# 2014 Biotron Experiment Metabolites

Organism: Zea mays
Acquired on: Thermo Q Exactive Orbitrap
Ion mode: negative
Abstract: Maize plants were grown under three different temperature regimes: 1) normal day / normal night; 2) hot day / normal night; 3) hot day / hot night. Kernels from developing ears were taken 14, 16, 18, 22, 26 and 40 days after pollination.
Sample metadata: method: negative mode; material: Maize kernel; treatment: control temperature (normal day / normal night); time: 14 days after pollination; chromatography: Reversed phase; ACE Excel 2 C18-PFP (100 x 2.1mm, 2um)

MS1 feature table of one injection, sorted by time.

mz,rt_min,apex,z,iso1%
96.0325,17.04,3.2e5,-,-
125.0354,17.04,3.0e5,-,-
121.0042,17.04,2.7e5,-,-
93.0327,17.04,2.4e5,-,-
88.0060,17.04,1.9e5,-,-
123.0437,17.04,1.0e5,-,-
153.0329,17.04,8.3e4,-,-
151.0398,17.04,4.9e4,-,-
114.0071,17.04,4.4e4,-,-
98.0118,17.04,7.5e4,-,-
182.0594,17.04,7.3e4,-,-
185.9492,17.04,5.1e4,-,-
97.0277,17.04,4.7e4,-,-
84.0084,17.05,2.9e5,-,-
126.9223,17.05,6.8e4,-,-
197.9496,17.05,5.6e4,-,-
136.0277,17.05,5.8e4,-,-
124.9242,17.05,5.6e4,-,-
149.0353,17.06,6.6e4,-,-
113.0144,17.06,4.5e5,-,-
106.0170,17.06,4.2e5,-,-
127.0175,17.06,4.0e5,-,-
152.9392,17.06,2.7e5,-,-
154.0408,17.06,2.6e5,-,-
105.0455,17.06,2.3e5,-,-
117.0457,17.06,2.2e5,-,-
104.0377,17.06,2.0e5,-,-
108.9492,17.06,2.0e5,-,-
165.0203,17.06,1.8e5,-,-
117.0094,17.06,1.6e5,-,-
179.0359,17.06,1.4e5,-,-
104.0013,17.06,1.1e5,-,-
126.0097,17.06,1.1e5,-,-
153.0329,17.06,1.1e5,-,-
147.0198,17.06,1.0e5,-,-
141.0330,17.06,1.0e5,-,-
166.0408,17.06,9.7e4,-,-
138.0097,17.06,8.6e4,-,-
107.9414,17.06,7.7e4,-,-
126.0222,17.06,7.2e4,-,-
168.0563,17.06,7.2e4,-,-
112.0064,17.06,7.2e4,-,-
143.0251,17.06,6.7e4,-,-
139.0300,17.06,6.7e4,-,-
152.0252,17.06,6.6e4,-,-
152.0126,17.06,6.5e4,-,-
83.0007,17.06,6.3e4,-,-
122.9650,17.06,6.2e4,-,-
155.0487,17.06,6.2e4,-,-
76.0060,17.06,5.7e4,-,-
164.0253,17.06,5.4e4,-,-
101.0142,17.06,5.0e4,-,-
167.0487,17.06,4.8e4,-,-
150.9474,17.06,4.3e4,-,-
166.0283,17.06,4.2e4,-,-
148.9446,17.07,2.3e5,-,-
109.9418,17.07,1.1e5,-,-
89.9981,17.07,8.8e4,-,-
123.9367,17.07,7.4e4,-,-
195.0671,17.07,6.1e4,-,-
136.9448,17.07,5.4e4,-,-
130.0171,17.07,4.9e4,-,-
185.9366,17.07,4.8e4,-,-
165.9475,17.07,4.7e4,-,-
78.0217,17.07,4.3e5,-,-
121.0237,17.07,1.1e5,-,-
166.9547,17.07,8.4e4,-,-
149.9397,17.07,6.7e4,-,-
140.9524,17.07,5.9e4,-,-
120.9499,17.07,5.4e4,-,-
111.9373,17.07,4.5e4,-,-
122.0248,17.07,4.3e4,-,-
85.0037,17.08,3.1e5,-,-
102.0220,17.08,2.8e5,-,-
109.9336,17.08,1.4e5,-,-
126.9366,17.08,9.7e4,-,-
82.9714,17.08,9.6e4,-,-
82.0292,17.08,9.2e4,-,-
112.0149,17.08,7.2e4,-,-
138.0670,17.08,4.4e4,-,-
110.9416,17.08,4.2e4,-,-
80.0009,17.09,4.6e5,-,-
88.0062,17.09,4.1e5,-,-
133.9448,17.09,1.2e5,-,-
125.9287,17.09,1.2e5,-,-
124.9443,17.09,1.0e5,-,-
93.0453,17.09,8.6e4,-,-
138.9366,17.09,6.5e4,-,-
110.0119,17.09,6.3e4,-,-
130.0174,17.09,6.2e4,-,-
145.9310,17.09,5.8e4,-,-
141.0456,17.09,5.6e4,-,-
184.9420,17.09,5.4e4,-,-
176.9632,17.09,4.3e4,-,-
99.9254,17.09,9.3e4,-,-
141.9235,17.09,4.2e4,-,-
80.9743,17.10,2.0e5,-,-
87.0195,17.10,1.6e5,-,-
135.9369,17.11,7.8e4,-,-
119.9420,17.11,7.5e4,-,-
97.0039,17.13,2.7e5,-,-
115.0511,17.13,8.4e4,-,-
